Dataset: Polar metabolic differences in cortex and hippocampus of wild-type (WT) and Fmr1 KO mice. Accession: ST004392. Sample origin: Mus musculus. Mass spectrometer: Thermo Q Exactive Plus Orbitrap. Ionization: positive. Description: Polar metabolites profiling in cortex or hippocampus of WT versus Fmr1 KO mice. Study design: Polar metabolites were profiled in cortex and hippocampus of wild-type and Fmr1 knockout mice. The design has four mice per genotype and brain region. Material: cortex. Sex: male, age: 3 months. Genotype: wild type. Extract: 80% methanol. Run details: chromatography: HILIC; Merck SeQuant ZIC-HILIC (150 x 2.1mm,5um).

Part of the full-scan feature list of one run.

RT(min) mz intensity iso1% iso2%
11.52 792.641 7.1e5 - -
11.52 792.605 6.7e5 - -
11.52 672.667 5.9e5 - -
11.55 765.240 8.2e5 - -
11.55 765.412 8.2e5 - -
11.55 693.593 8.1e5 - -
11.55 739.866 7.9e5 - -
11.55 739.933 7.7e5 - -
11.55 693.624 7.0e5 - -
11.55 765.344 6.6e5 - -
11.55 672.758 6.4e5 - -
11.55 822.034 6.2e5 - -
11.57 716.063 9.9e5 - -
11.57 739.798 8.6e5 - -
11.57 715.967 8.5e5 - -
11.57 693.750 8.4e5 - -
11.57 739.765 7.6e5 - -
11.57 792.713 7.6e5 - -
11.57 739.998 7.2e5 - -
11.57 792.677 6.2e5 - -
11.57 765.448 6.0e5 - -
11.57 672.727 5.9e5 - -
11.62 693.656 7.7e5 - -
11.64 739.966 8.0e5 - -
11.64 715.902 6.3e5 - -
11.64 693.781 6.0e5 - -
11.69 341.003 2.0e6 7 -
11.86 144.102 2.2e6 8 -
11.86 104.107 1.2e6 - -
11.89 161.128 4.3e6 8 -
12.01 523.998 7.2e5 - -
12.03 118.086 4.3e6 - -
12.06 215.154 6.5e5 - -
12.18 118.086 4.7e6 - -
12.42 157.079 4.6e6 8 5
12.42 104.107 3.4e6 - -
12.42 155.154 2.7e6 10 -
12.42 215.154 2.1e6 16 -
12.42 185.111 1.9e6 - -
12.42 144.982 1.1e6 - -
12.42 86.097 8.5e5 - -
12.47 147.113 7.7e6 - -
12.59 246.181 5.2e6 11 -
12.62 169.095 7.1e5 - -
12.64 147.113 1.3e7 7 1
12.64 130.086 9.2e6 7 1
12.64 84.081 4.3e6 6 -
12.64 322.077 9.8e5 13 -
12.79 118.086 6.9e6 - -
12.83 175.119 1.9e6 - -
12.98 137.071 2.2e6 - -
13.00 175.119 2.4e7 - -
13.03 104.107 8.3e5 - -
13.20 119.086 7.2e5 - -
13.20 130.098 6.0e5 - -
13.22 175.119 4.4e7 7 -
13.22 158.092 7.4e5 - -
13.25 176.116 6.7e5 - -
13.34 118.086 6.5e6 - -
13.56 118.086 6.9e6 - -
13.76 88.076 3.7e6 - -
13.76 189.135 8.1e5 - -
13.85 113.108 2.2e6 - -
13.93 118.086 6.9e6 - -
13.93 104.107 1.0e6 - -
13.93 185.111 9.0e5 - -
13.93 215.154 8.6e5 16 -
13.93 119.086 6.7e5 - -
14.07 118.086 6.4e6 - -
14.17 118.086 6.1e6 - -
14.32 119.086 6.9e5 - -
14.41 118.087 6.7e6 - -
14.66 74.097 4.1e6 - -
14.83 88.076 3.8e6 - -
14.85 119.086 7.2e5 - -
14.90 74.097 4.8e6 - -
14.93 118.086 7.0e6 - -
15.00 119.086 7.3e5 - -
15.10 88.076 3.9e6 - -
15.12 123.055 2.7e6 - -
15.22 74.097 4.5e6 - -
15.34 113.108 2.3e6 - -
15.41 74.097 4.6e6 - -
15.46 119.086 7.5e5 - -
15.58 132.077 8.8e5 - -
15.78 74.097 4.7e6 - -
15.92 183.078 2.9e6 - -
15.97 118.086 7.5e6 - -
15.97 104.107 1.3e6 - -
16.05 88.076 4.2e6 - -
16.05 113.108 2.5e6 - -
16.17 132.077 1.0e6 - -
16.19 74.097 5.1e6 - -
16.19 119.086 7.9e5 - -
16.34 74.097 5.4e6 - -
16.36 118.087 7.8e6 - -
